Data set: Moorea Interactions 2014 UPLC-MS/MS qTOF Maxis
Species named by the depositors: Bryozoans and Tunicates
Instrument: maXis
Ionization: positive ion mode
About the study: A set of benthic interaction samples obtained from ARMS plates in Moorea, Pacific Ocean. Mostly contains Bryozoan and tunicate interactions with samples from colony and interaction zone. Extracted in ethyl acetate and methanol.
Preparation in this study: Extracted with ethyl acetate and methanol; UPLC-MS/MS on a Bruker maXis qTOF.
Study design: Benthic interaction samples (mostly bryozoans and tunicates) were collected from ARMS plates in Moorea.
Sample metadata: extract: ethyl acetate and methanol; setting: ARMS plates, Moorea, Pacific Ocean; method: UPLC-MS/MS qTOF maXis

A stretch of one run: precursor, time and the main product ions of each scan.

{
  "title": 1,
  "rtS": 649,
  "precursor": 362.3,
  "Mz": [226.6,362.7,158.7,360.7,360.7,90.8,46.9,144.0,164.8,157.7,240.7,292.7,163.9,359.8],
  "abundance": [100,84,81,58,47,41,36,36,35,33,33,33,32,32]
}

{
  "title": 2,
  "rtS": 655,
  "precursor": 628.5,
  "Mz": [626.5,626.6,628.5,628.6,628.4,226.6,610.6,246.8,310.8,523.7,192.8,164.8,216.6,314.6],
  "abundance": [100,91,66,61,49,47,44,40,39,39,35,34,34,33]
}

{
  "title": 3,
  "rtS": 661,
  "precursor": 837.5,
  "Mz": [226.6,430.2,362.3,498.1,431.2,294.5,183.8,701.7,837.4,243.6,371.7,533.6,174.8,197.6],
  "abundance": [100,93,62,53,35,30,29,23,23,22,22,21,20,20]
}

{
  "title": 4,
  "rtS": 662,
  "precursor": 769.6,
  "Mz": [362.3,226.6,430.2,764.3,627.5,278.6,767.4,767.5,766.4,296.6,353.6,626.6,766.5,518.0],
  "abundance": [100,72,55,27,24,23,23,22,22,21,20,20,20,19]
}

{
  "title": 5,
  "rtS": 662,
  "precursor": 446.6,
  "Mz": [446.6,444.6,359.8,446.6,188.7,444.6,275.7,218.8,246.7,352.2,173.7,446.5,163.8,246.8],
  "abundance": [100,89,58,56,55,54,51,49,47,46,45,45,43,43]
}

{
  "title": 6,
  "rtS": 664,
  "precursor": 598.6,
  "Mz": [598.6,596.6,158.7,148.9,238.6,121.1,316.7,330.8,598.5,99.9,283.8,426.6,536.6,424.4],
  "abundance": [100,77,30,26,24,22,21,21,21,21,21,21,20,20]
}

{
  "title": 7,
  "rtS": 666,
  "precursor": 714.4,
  "Mz": [646.5,647.5,714.4,710.4,714.5,210.7,710.4,712.4,711.5,712.5,438.6,714.4,325.8,711.4],
  "abundance": [100,60,16,12,12,11,10,9,9,9,8,8,8,8]
}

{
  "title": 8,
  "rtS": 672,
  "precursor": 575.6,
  "Mz": [283.8,575.5,260.9,230.8,274.8,346.7,100.2,190.9,118.9,179.4,123.0,214.8,573.5,177.9],
  "abundance": [100,66,61,59,59,59,58,58,54,54,53,51,51,47]
}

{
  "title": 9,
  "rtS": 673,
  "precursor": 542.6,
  "Mz": [542.6,540.6,542.6,538.6,344.6,282.8,538.5,540.0,61.2,57.6,255.9,498.4,336.5,133.7],
  "abundance": [100,33,18,16,14,13,13,13,12,12,12,12,12,11]
}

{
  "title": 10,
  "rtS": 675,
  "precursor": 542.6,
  "Mz": [542.6,540.6,149.9,157.7,479.2,505.9,272.7,310.8,133.8,390.7,486.6,542.6,286.3,366.6],
  "abundance": [100,18,9,8,8,8,8,8,7,7,7,7,7,7]
}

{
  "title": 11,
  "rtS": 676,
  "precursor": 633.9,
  "Mz": [226.6,158.7,310.8,263.8,544.6,176.4,192.1,348.6,362.6,220.8,192.8,153.3,336.7,419.7],
  "abundance": [100,18,11,11,10,9,9,8,8,8,8,7,7,7]
}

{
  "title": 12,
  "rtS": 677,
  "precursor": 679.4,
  "Mz": [606.4,550.4,662.4,551.4,520.7,675.3,226.6,176.8,519.7,607.4,663.4,494.5,541.6,679.4],
  "abundance": [100,52,51,43,19,15,14,14,13,12,12,11,11,10]
}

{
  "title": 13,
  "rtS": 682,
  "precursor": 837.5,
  "Mz": [430.2,362.3,226.6,498.1,684.3,172.8,158.7,837.3,183.8,498.1,363.3,114.1,432.2,760.3],
  "abundance": [100,68,51,47,36,35,29,28,27,25,24,22,22,22]
}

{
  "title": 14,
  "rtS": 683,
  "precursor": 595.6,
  "Mz": [595.6,311.8,310.8,595.4,226.6,255.8,135.9,107.8,233.7,288.6,86.3,160.8,461.6,154.8],
  "abundance": [100,48,40,28,24,21,21,20,19,19,18,18,18,17]
}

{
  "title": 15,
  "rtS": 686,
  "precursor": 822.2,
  "Mz": [226.6,158.7,476.6,476.6,822.2,754.3,490.6,820.4,311.7,817.3,819.4,412.5,819.2,810.3],
  "abundance": [100,86,30,27,27,20,19,17,17,17,16,16,16,15]
}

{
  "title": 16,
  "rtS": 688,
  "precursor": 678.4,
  "Mz": [678.4,501.7,606.4,263.8,519.7,520.7,550.4,226.6,234.9,336.5,312.7,502.7,673.8,107.1],
  "abundance": [100,30,21,19,19,19,19,19,16,16,15,15,14,14]
}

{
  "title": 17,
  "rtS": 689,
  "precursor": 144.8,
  "Mz": [105.8,121.8,123.8,103.8,131.8,76.6,81.9,68.8,130.9,123.6,74.0,83.0,107.5],
  "abundance": [100,100,56,40,37,24,22,20,19,18,16,15,4]
}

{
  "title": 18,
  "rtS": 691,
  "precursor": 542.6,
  "Mz": [542.6,226.6,540.7,124.9,540.5,312.8,158.7,152.8,296.7,160.8,539.0,542.6,146.7,216.6],
  "abundance": [100,50,49,44,43,39,38,38,38,36,35,34,34,33]
}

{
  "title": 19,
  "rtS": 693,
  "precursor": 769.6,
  "Mz": [226.6,362.3,430.2,498.1,294.5,183.8,158.7,702.5,88.3,293.7,163.7,557.0,358.6,178.8],
  "abundance": [100,81,50,34,17,14,13,13,12,12,12,12,12,11]
}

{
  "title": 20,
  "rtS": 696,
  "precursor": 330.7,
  "Mz": [330.7,148.9,311.6,48.8,241.5,120.7],
  "abundance": [100,47,35,35,25,5]
}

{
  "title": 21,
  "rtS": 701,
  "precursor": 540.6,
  "Mz": [158.7,538.6,540.6,540.6,180.8,265.6,99.3,410.5,195.7,204.7,243.6,508.0,540.7,134.8],
  "abundance": [100,96,74,70,61,55,51,51,50,47,47,44,44,44]
}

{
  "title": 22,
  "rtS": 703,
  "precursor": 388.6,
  "Mz": [388.6,386.6,167.0,332.6,250.7,235.5,121.8,386.6,136.9,298.7,386.8,178.7,276.7,388.6],
  "abundance": [100,52,40,34,33,32,31,31,27,27,26,24,23,23]
}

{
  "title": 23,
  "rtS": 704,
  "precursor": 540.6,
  "Mz": [538.6,540.6,540.5,251.7,470.6,538.6,158.7,539.0,121.9,146.9,320.7,230.8,377.7,200.6],
  "abundance": [100,72,29,28,27,27,25,24,22,22,22,21,21,20]
}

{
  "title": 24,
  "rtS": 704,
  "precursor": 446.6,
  "Mz": [446.6,444.6,444.7,446.6,100.5,275.2,304.7,158.7,102.9,402.1,152.2,443.6,444.6,248.8],
  "abundance": [100,49,42,36,30,29,26,24,23,22,21,21,21,21]
}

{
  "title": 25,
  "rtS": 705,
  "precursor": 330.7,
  "Mz": [330.7,108.9,267.8,330.6,118.9,149.9,192.9,203.0,172.8,327.8,328.7],
  "abundance": [100,65,57,57,54,52,52,51,46,41,36]
}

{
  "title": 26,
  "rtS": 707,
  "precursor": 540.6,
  "Mz": [538.6,540.6,538.5,158.7,311.8,374.6,282.8,540.6,540.7,226.6,133.8,200.6,270.5,437.5],
  "abundance": [100,55,45,34,31,27,26,26,25,24,24,23,23,23]
}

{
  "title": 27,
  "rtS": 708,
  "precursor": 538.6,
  "Mz": [538.6,524.1,538.5,147.9,129.8,152.8,134.8,132.8,226.6,50.5,220.8,476.6,256.9,265.5],
  "abundance": [100,18,17,17,16,15,15,14,13,13,12,12,12,12]
}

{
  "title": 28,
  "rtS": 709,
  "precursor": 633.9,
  "Mz": [226.6,158.7,362.3,227.6,137.2,294.5,156.9,183.2,139.4,418.7,618.4,174.7,237.1,262.8],
  "abundance": [100,30,15,11,9,8,7,7,7,7,7,7,7,7]
}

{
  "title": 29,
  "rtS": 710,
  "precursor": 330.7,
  "Mz": [330.7,169.7,272.7,190.8,260.7,99.9,274.7,328.7,157.9,76.0,131.4],
  "abundance": [100,53,53,51,44,39,38,35,30,28,5]
}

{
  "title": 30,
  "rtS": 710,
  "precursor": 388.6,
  "Mz": [388.6,386.6,71.7,386.7,330.6,307.3,174.8,219.5,292.8,323.4,334.1,385.7,272.7,188.7],
  "abundance": [100,66,50,48,40,38,36,35,33,33,32,32,30,30]
}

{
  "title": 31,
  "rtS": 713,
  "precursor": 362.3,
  "Mz": [158.7,60.5,159.7,360.7,184.8,180.7,274.7,226.6,354.2,362.6,237.8,300.8,152.8,360.4],
  "abundance": [100,45,40,39,38,37,37,36,36,36,35,35,35,35]
}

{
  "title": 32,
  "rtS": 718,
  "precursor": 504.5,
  "Mz": [502.6,370.6,502.5,500.7,398.5,416.7,502.5,158.7,290.8,504.5,205.8,277.7,374.6,117.4],
  "abundance": [100,99,84,68,64,63,62,61,58,55,51,50,50,49]
}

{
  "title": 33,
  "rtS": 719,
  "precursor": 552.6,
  "Mz": [550.5,552.6,550.4,164.8,465.5,194.3,226.6,258.3,79.1,104.6,158.7,269.8,548.5,143.8],
  "abundance": [100,87,58,57,57,50,46,46,45,43,43,43,43,42]
}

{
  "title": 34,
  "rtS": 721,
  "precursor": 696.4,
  "Mz": [639.4,541.6,640.4,543.6,696.5,226.6,696.5,694.5,61.3,151.4,491.7,155.7,504.5,541.7],
  "abundance": [100,47,25,21,20,19,19,18,16,16,16,16,16,16]
}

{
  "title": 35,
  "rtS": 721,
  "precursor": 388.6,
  "Mz": [388.6,388.6,139.9,138.7,340.7,388.7,330.6,246.8,54.5,241.5,385.1,219.5,273.5,163.8],
  "abundance": [100,20,19,16,16,16,16,15,15,15,15,14,14,14]
}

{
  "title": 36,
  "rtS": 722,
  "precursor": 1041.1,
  "Mz": [226.6,633.9,430.2,294.5,158.8,227.6,498.1,253.7,272.0,158.7,637.8,858.5,956.2,216.8],
  "abundance": [100,61,45,40,33,30,25,25,24,24,24,22,22,21]
}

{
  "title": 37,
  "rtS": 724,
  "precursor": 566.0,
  "Mz": [226.6,158.7,263.8,562.5,563.5,227.6,282.8,562.6,79.6,157.2,230.6,192.9,208.8,498.6],
  "abundance": [100,52,26,20,12,10,9,8,7,7,6,6,6,6]
}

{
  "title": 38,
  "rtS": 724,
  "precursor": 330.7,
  "Mz": [330.7,118.9,328.7,262.7,250.2,283.6,267.1,199.1],
  "abundance": [100,34,34,31,26,23,8,4]
}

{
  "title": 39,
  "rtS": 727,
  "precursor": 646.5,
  "Mz": [646.5,226.6,643.6,644.5,234.8,174.8,177.6,210.8,174.7,534.7,120.9,311.8,474.5,218.8],
  "abundance": [100,36,34,31,31,30,29,28,27,27,26,26,26,25]
}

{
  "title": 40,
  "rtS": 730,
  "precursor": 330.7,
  "Mz": [330.7,87.9,330.6,202.7,267.8,304.3,272.7,116.5,328.7,330.7,180.3,206.0],
  "abundance": [100,32,30,30,22,22,19,19,16,9,6,3]
}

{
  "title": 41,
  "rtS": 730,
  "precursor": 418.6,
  "Mz": [418.6,418.6,178.9,416.6,260.7,190.8,308.4,318.7,316.7,118.8,141.8,358.6,245.7,415.6],
  "abundance": [100,78,48,48,47,46,45,43,41,39,38,38,37,37]
}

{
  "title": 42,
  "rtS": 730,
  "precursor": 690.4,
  "Mz": [690.4,226.6,686.5,362.4,619.6,685.3,324.7,186.8,278.8,202.8,160.8,324.8,288.7,686.3],
  "abundance": [100,92,68,55,55,50,49,44,42,40,38,38,36,36]
}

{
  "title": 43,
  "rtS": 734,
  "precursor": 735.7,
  "Mz": [226.6,362.3,430.2,732.2,732.4,732.3,227.1,732.4,254.7,256.7,294.5,664.4,324.5,469.5],
  "abundance": [100,67,64,60,60,58,56,55,50,45,45,45,45,44]
}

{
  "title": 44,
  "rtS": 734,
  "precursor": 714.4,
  "Mz": [324.8,226.6,646.5,711.5,711.6,557.6,537.6,338.7,712.5,710.5,714.4,572.6,242.8,430.2],
  "abundance": [100,90,89,88,87,70,69,67,58,57,54,53,50,49]
}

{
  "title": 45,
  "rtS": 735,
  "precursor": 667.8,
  "Mz": [226.6,667.5,667.6,362.3,665.5,498.1,667.5,71.5,84.2,596.5,430.2,430.3,550.5,486.6],
  "abundance": [100,39,38,33,30,29,27,26,24,23,21,21,21,20]
}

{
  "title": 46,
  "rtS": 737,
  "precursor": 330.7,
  "Mz": [330.7,228.7,137.9,272.7,328.7,113.7,251.9,255.0,327.4,192.9,325.5,52.8,310.3],
  "abundance": [100,32,28,28,26,24,23,15,8,6,6,4,3]
}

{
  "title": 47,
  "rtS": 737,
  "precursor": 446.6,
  "Mz": [446.6,444.6,444.6,107.8,310.6,178.7,226.6,199.9,175.8,327.8,172.7,444.7,446.5,293.7],
  "abundance": [100,62,47,43,40,30,30,28,27,27,26,26,24,23]
}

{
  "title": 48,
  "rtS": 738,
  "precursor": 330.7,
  "Mz": [330.7,82.9,173.7,111.3,201.8,328.7,244.7,93.3,230.8],
  "abundance": [100,52,42,36,36,31,30,29,24]
}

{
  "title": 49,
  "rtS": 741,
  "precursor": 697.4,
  "Mz": [639.4,226.6,541.6,694.5,542.6,362.3,641.5,640.4,543.6,434.2,218.6,284.6,47.5,697.5],
  "abundance": [100,99,98,57,54,41,38,34,33,32,31,31,29,29]
}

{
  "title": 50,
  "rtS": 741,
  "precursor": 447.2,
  "Mz": [158.7,54.3,175.7,304.6,161.9,224.5,290.7,443.6,107.8,158.2,306.1,338.0,344.6,342.7],
  "abundance": [100,91,85,85,79,74,74,68,66,65,65,65,62,60]
}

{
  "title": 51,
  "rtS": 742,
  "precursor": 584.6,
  "Mz": [584.6,582.6,242.5,310.8,120.9,158.7,519.5,243.5,293.7,242.6,247.4,290.6,581.4,226.6],
  "abundance": [100,30,25,15,13,13,12,12,12,11,11,11,11,11]
}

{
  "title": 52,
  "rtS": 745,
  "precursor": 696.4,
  "Mz": [639.4,226.6,541.6,640.4,696.5,696.5,696.5,696.4,120.8,694.5,354.3,177.7,542.6,308.9],
  "abundance": [100,71,53,40,37,30,28,19,19,19,18,17,17,17]
}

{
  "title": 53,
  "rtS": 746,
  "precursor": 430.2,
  "Mz": [158.7,226.6,430.6,331.4,100.2,430.5,288.7,360.6,364.7,360.7,63.8,106.6,218.8,374.6],
  "abundance": [100,45,20,13,11,11,11,11,11,10,10,10,10,10]
}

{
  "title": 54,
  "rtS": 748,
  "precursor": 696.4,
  "Mz": [639.4,226.6,696.5,640.4,158.7,352.3,541.6,696.4,177.7,290.7,420.2,542.6,696.4,110.9],
  "abundance": [100,64,48,47,44,41,35,30,29,23,20,20,19,19]
}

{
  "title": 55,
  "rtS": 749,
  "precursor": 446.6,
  "Mz": [446.6,444.6,444.6,444.6,188.7,96.1,289.3,421.0,358.7,330.5,332.6,390.6,443.5,234.8],
  "abundance": [100,51,31,26,25,24,23,22,22,21,19,19,19,18]
}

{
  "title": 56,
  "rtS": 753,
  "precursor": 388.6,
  "Mz": [388.6,388.6,388.6,332.7,322.6,286.7,107.8,232.7,103.8,328.7,362.5,190.7,148.8,178.7],
  "abundance": [100,19,15,15,14,13,13,12,12,12,12,11,11,11]
}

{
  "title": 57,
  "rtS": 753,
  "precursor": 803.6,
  "Mz": [226.6,801.3,490.2,479.5,310.7,799.2,135.9,458.4,227.6,768.4,430.2,532.0,309.9,363.4],
  "abundance": [100,50,49,48,46,43,43,43,42,42,41,41,40,40]
}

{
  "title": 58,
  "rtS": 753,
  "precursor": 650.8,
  "Mz": [226.6,650.5,242.5,171.4,243.6,107.8,648.7,586.6,615.6,477.6,158.7,287.7,579.5,648.4],
  "abundance": [100,99,96,63,55,53,50,44,43,42,41,41,41,41]
}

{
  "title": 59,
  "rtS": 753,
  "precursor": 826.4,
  "Mz": [420.2,226.6,822.3,507.2,352.3,758.4,822.4,826.4,822.4,823.4,294.5,353.3,324.5,432.2],
  "abundance": [100,69,64,62,61,59,59,59,54,52,51,50,50,49]
}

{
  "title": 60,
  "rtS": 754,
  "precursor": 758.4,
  "Mz": [758.4,226.6,754.5,352.3,758.5,216.6,107.8,100.7,755.5,590.3,488.1,380.7,464.6,279.8],
  "abundance": [100,65,62,53,49,44,39,39,37,36,33,33,33,32]
}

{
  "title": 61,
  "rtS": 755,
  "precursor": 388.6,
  "Mz": [388.6,386.6,201.8,252.6,388.6,119.8,318.6,250.7,189.7,386.6,136.9,260.9,372.6,215.0],
  "abundance": [100,36,33,33,32,30,29,28,27,27,26,26,25,25]
}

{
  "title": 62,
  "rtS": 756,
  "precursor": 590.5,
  "Mz": [590.5,134.8,226.6,586.5,590.5,250.7,115.6,586.6,586.6,590.4,519.4,210.7,314.7,588.6],
  "abundance": [100,80,62,52,50,49,46,45,41,39,38,36,34,34]
}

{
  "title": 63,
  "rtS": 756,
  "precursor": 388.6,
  "Mz": [388.6,359.9,110.5,388.6,326.7,386.6,388.7,144.8,123.4,385.5,182.6,330.7,330.7,379.7],
  "abundance": [100,30,25,25,23,23,23,22,21,19,19,19,18,18]
}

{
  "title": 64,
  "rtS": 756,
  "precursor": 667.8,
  "Mz": [226.6,362.3,158.7,430.2,294.5,158.7,665.6,563.7,222.7,666.1,378.7,664.5,667.6,111.9],
  "abundance": [100,96,86,81,63,49,49,48,47,47,46,41,41,41]
}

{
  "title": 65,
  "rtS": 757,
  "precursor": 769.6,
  "Mz": [226.6,362.3,430.2,294.4,295.4,769.4,363.3,364.3,133.2,221.0,767.4,565.9,631.2,658.3],
  "abundance": [100,48,27,17,15,11,9,9,8,8,7,7,7,7]
}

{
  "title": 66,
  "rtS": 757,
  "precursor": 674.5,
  "Mz": [519.6,501.7,226.6,670.2,263.8,674.4,520.6,670.4,429.1,511.6,208.6,265.5,490.1,641.8],
  "abundance": [100,75,37,33,24,24,24,23,22,22,21,20,19,19]
}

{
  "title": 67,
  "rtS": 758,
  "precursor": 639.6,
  "Mz": [639.6,310.8,226.6,366.3,175.9,228.6,451.5,541.8,632.3,283.8,628.2,339.8,123.9,158.7],
  "abundance": [100,70,60,59,42,41,40,40,39,39,39,37,36,36]
}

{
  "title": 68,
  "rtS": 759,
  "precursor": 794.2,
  "Mz": [226.6,158.7,228.6,794.4,227.6,790.3,91.6,510.3,256.7,521.4,574.9,192.8,729.8,226.1],
  "abundance": [100,16,14,12,10,10,9,9,7,7,7,7,7,7]
}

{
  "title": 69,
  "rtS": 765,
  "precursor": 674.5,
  "Mz": [519.7,226.6,502.7,670.5,263.8,501.7,520.7,671.5,521.7,670.4,672.5,674.5,336.4,674.4],
  "abundance": [100,97,49,49,40,39,34,33,26,23,22,22,21,21]
}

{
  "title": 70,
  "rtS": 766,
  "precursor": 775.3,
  "Mz": [226.6,430.2,775.3,158.7,773.3,362.3,772.3,775.4,388.7,163.7,773.3,227.6,281.5,727.5],
  "abundance": [100,66,61,43,42,36,35,32,29,29,29,26,26,26]
}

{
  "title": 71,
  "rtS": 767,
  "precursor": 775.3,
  "Mz": [226.6,430.2,775.3,566.0,772.3,773.2,134.8,202.7,771.4,493.3,504.4,773.4,771.3,362.3],
  "abundance": [100,48,39,36,34,30,29,25,25,24,24,24,22,22]
}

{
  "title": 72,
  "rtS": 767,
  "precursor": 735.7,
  "Mz": [252.7,226.6,733.3,464.5,362.3,538.5,219.1,733.3,600.2,680.5,731.4,82.9,181.8,130.1],
  "abundance": [100,60,49,38,29,26,25,25,21,20,20,20,20,19]
}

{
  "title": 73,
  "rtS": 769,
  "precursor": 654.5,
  "Mz": [226.6,652.5,310.8,270.6,136.8,463.2,635.2,243.5,312.4,654.3,290.7,330.7,654.5,126.6],
  "abundance": [100,62,60,41,36,36,35,34,33,32,32,31,31,29]
}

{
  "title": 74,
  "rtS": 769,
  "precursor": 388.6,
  "Mz": [388.6,136.9,176.8,388.6,176.8,368.2,122.9,334.3,386.5,386.6,386.5,388.7,385.6,321.7],
  "abundance": [100,22,13,11,10,10,9,9,9,9,8,8,7,7]
}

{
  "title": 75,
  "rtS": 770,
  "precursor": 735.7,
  "Mz": [226.6,252.7,732.3,733.4,270.6,362.3,430.2,494.5,701.7,460.6,243.5,249.7,498.1,180.8],
  "abundance": [100,69,57,49,41,39,35,34,34,30,28,27,27,26]
}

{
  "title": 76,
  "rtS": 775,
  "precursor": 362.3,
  "Mz": [158.7,90.8,104.9,298.7,226.6,242.9,248.8,84.0,103.3,362.6,345.6,360.6,150.8,216.7],
  "abundance": [100,53,53,53,40,40,39,37,36,34,34,34,33,33]
}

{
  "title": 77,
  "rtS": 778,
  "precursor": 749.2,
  "Mz": [708.3,710.2,709.2,226.6,270.5,150.9,221.2,156.9,183.8,122.9,365.7,693.4,396.6,747.4],
  "abundance": [100,70,37,37,30,14,14,12,12,12,12,12,11,11]
}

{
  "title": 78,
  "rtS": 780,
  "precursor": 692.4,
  "Mz": [692.5,352.3,226.6,639.4,216.6,380.6,688.4,579.2,492.1,517.7,552.5,133.8,216.6,118.9],
  "abundance": [100,73,72,48,43,37,36,32,32,32,32,31,31,30]
}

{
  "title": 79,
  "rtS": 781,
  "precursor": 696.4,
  "Mz": [639.4,692.5,541.6,640.5,226.6,693.5,696.4,542.6,641.5,694.4,362.3,177.7,120.8,159.8],
  "abundance": [100,47,45,40,38,37,36,28,24,21,19,16,14,12]
}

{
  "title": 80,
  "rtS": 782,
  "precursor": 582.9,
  "Mz": [226.6,158.7,310.8,227.6,158.9,167.8,218.8,240.6,322.6,445.7,242.5,362.3,362.4,387.7],
  "abundance": [100,52,44,41,40,37,36,36,35,35,34,33,32,32]
}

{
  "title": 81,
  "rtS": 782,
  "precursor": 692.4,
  "Mz": [692.5,639.4,352.3,226.6,362.3,688.4,294.5,186.9,83.9,305.8,400.6,422.2,105.6,118.8],
  "abundance": [100,62,47,41,39,30,27,27,25,24,24,24,23,23]
}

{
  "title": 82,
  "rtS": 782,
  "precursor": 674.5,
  "Mz": [519.7,501.7,520.7,521.7,226.6,502.7,263.8,672.5,155.8,670.5,279.8,268.5,669.6,670.3],
  "abundance": [100,54,37,27,17,12,12,10,9,9,9,9,8,8]
}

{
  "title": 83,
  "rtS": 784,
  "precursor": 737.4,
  "Mz": [226.6,694.4,737.4,566.0,574.6,158.7,737.4,473.2,598.6,732.4,734.3,123.7,137.9,362.3],
  "abundance": [100,63,63,42,35,35,28,26,26,26,26,23,23,23]
}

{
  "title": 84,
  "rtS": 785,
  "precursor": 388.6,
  "Mz": [388.6,340.6,341.7,291.7,219.5,348.0,190.6,232.5,211.8,330.6,216.7,386.5,278.8,278.7],
  "abundance": [100,42,38,35,34,33,32,32,31,29,28,28,27,26]
}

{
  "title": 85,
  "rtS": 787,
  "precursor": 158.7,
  "Mz": [145.9,114.9,144.9,147.4],
  "abundance": [100,77,56,8]
}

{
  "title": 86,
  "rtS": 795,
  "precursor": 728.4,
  "Mz": [573.6,555.6,288.5,574.6,299.8,725.3,155.8,163.8,460.1,486.9,226.6,392.7,336.6,628.1],
  "abundance": [100,51,44,43,30,29,26,26,24,21,21,20,19,19]
}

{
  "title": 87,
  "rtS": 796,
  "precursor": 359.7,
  "Mz": [177.7,214.6,195.7,136.7,159.7,350.7,320.4,250.5,297.5,298.4,297.4,231.7,118.7,275.4],
  "abundance": [100,89,58,55,50,46,45,41,36,36,35,34,31,31]
}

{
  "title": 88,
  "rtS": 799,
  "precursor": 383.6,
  "Mz": [227.6,214.6,228.6,323.8,263.8,45.0,84.4,248.7,254.7,380.5,225.5,232.6,294.8,136.7],
  "abundance": [100,79,69,63,53,45,43,42,42,42,41,40,40,40]
}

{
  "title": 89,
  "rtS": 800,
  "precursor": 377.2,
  "Mz": [287.7,332.0,98.9,322.9,335.3,359.6,125.2,214.6,252.5,376.8,308.4,247.5,371.6,195.7],
  "abundance": [100,83,79,77,75,73,72,72,72,70,69,68,68,66]
}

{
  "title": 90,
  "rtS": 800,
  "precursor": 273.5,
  "Mz": [158.7,140.7,156.6,186.6,203.6,97.1,248.0,214.6,190.6,206.5,234.6,154.2,194.6,230.5],
  "abundance": [100,58,53,48,46,45,44,43,41,40,39,38,38,37]
}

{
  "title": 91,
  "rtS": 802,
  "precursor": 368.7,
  "Mz": [306.7,322.5,335.8,273.7,319.4,327.9,352.6,210.6,300.6,347.9,157.8,293.9,131.9,322.4],
  "abundance": [100,71,60,55,55,52,52,51,51,51,50,48,47,47]
}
